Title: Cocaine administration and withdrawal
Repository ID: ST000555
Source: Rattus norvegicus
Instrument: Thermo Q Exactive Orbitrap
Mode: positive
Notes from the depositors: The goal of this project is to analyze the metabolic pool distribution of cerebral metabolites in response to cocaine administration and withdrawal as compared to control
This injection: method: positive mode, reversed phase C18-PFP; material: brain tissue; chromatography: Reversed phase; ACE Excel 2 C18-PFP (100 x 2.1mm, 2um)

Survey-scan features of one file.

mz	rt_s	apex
298.3	36	3.4e4
456.8	36	3.2e4
372.9	36	3.0e4
642.9	36	2.3e4
239.1	36	2.1e4
698.6	36	4.3e4
768.6	36	3.7e4
672.8	36	2.9e4
626.5	36	2.6e4
738.6	36	2.3e4
168.3	37	8.8e4
85.2	37	8.8e4
310.9	37	6.0e4
155.0	37	5.1e4
227.1	37	4.6e4
582.5	37	4.3e4
800.1	37	3.2e4
446.9	37	3.1e4
616.7	37	3.0e4
622.9	37	2.5e4
864.8	37	2.5e4
631.5	37	2.4e4
755.5	37	2.4e4
771.7	37	2.4e4
646.6	37	1.1e5
662.6	37	8.4e4
714.5	37	8.3e4
730.6	37	6.2e4
588.9	37	5.3e4
698.0	37	5.3e4
603.7	37	4.7e4
750.8	37	4.7e4
360.9	37	4.5e4
816.6	37	4.3e4
428.9	37	4.3e4
277.0	37	4.2e4
544.3	37	4.1e4
494.0	37	4.1e4
527.0	37	4.0e4
632.6	37	4.0e4
918.4	37	3.7e4
734.6	37	3.6e4
97.1	37	3.6e4
739.7	37	3.2e4
81.2	37	2.7e4
555.8	37	2.7e4
986.7	37	2.7e4
193.0	38	9.0e4
442.7	38	8.9e4
594.7	38	8.7e4
159.1	38	8.0e4
394.8	38	8.0e4
766.6	38	7.5e4
526.7	38	6.9e4
462.8	38	6.7e4
614.7	38	6.6e4
530.8	38	6.4e4
782.6	38	6.2e4
746.4	38	6.1e4
682.7	38	6.1e4
109.1	38	6.0e4
678.6	38	5.9e4
496.8	38	5.7e4
798.4	38	5.5e4
587.0	38	5.2e4
528.8	38	5.1e4
732.6	38	5.0e4
596.7	38	5.0e4
344.8	38	4.7e4
748.4	38	4.6e4
554.9	38	4.6e4
580.9	38	4.4e4
598.6	38	4.4e4
655.7	38	4.4e4
882.4	38	4.4e4
904.5	38	4.0e4
519.7	38	3.7e4
874.6	38	3.6e4
639.5	38	3.5e4
967.5	38	3.5e4
458.8	38	3.5e4
966.2	38	3.4e4
700.5	38	3.4e4
297.1	38	3.3e4
542.8	38	3.1e4
818.5	38	3.0e4
719.6	38	2.7e4
826.4	38	2.5e4
609.5	38	2.5e4
824.8	38	2.4e4
822.7	38	2.3e4
892.4	38	2.2e4
178.2	38	9.1e4
232.1	38	8.9e4
510.3	38	8.7e4
568.2	38	7.0e4
958.6	38	6.6e4
736.3	38	6.5e4
535.8	38	6.1e4
953.9	38	6.0e4
716.5	38	5.9e4
846.4	38	5.8e4
679.7	38	5.4e4
905.4	38	5.4e4
849.1	38	5.3e4
640.5	38	5.3e4
617.9	38	5.2e4
814.5	38	5.2e4
990.8	38	5.1e4
748.7	38	5.1e4
514.9	38	5.0e4
587.8	38	4.9e4
802.3	38	4.9e4
992.8	38	4.9e4
671.6	38	4.8e4
778.5	38	4.8e4
284.1	38	4.8e4
645.8	38	4.8e4
704.1	38	4.8e4
564.8	38	4.7e4
840.6	38	4.6e4
503.8	38	4.5e4
480.7	38	4.5e4
725.5	38	4.4e4
918.9	38	4.3e4
708.8	38	4.3e4
585.5	38	4.3e4
605.3	38	4.2e4
687.7	38	4.1e4
673.7	38	4.0e4
597.5	38	4.0e4
952.3	38	4.0e4
743.6	38	4.0e4
633.7	38	3.9e4
573.0	38	3.9e4
552.3	38	3.9e4
670.5	38	3.9e4
926.5	38	3.9e4
378.8	38	3.9e4
808.8	38	3.9e4
727.9	38	3.5e4
620.1	38	3.5e4
967.0	38	3.5e4
519.9	38	3.4e4
502.6	38	3.3e4
412.8	38	3.3e4
809.8	38	3.3e4
742.2	38	3.2e4
977.6	38	3.2e4
526.1	38	3.2e4
550.4	38	3.0e4
759.8	38	3.0e4
886.4	38	2.9e4
608.6	38	2.8e4
711.2	38	2.8e4
796.7	38	2.7e4
600.9	38	2.6e4
592.5	38	2.6e4
522.7	38	2.5e4
652.0	38	2.5e4
657.7	38	2.4e4
591.8	38	2.3e4
202.1	38	9.0e4
832.5	38	8.5e4
371.2	38	7.7e4
859.8	38	7.7e4
990.3	38	7.6e4
992.3	38	7.5e4
968.2	38	7.4e4
883.5	38	7.4e4
218.1	38	7.4e4
731.9	38	7.3e4
849.6	38	7.3e4
764.5	38	7.2e4
943.9	38	7.1e4
900.0	38	7.0e4
860.9	38	6.8e4
867.0	38	6.8e4
781.8	38	6.6e4
688.8	38	6.6e4
827.2	38	6.6e4
923.2	38	6.5e4
924.5	38	6.5e4
677.6	38	6.3e4
769.4	38	6.3e4
948.9	38	6.3e4
621.9	38	6.3e4
838.2	38	6.2e4
761.2	38	6.2e4
828.2	38	6.2e4
912.9	38	6.2e4
978.5	38	6.1e4
674.7	38	6.0e4
963.6	38	6.0e4
471.0	38	6.0e4
812.0	38	6.0e4
663.7	38	5.9e4
996.7	38	5.9e4
869.8	38	5.9e4
593.9	38	5.8e4
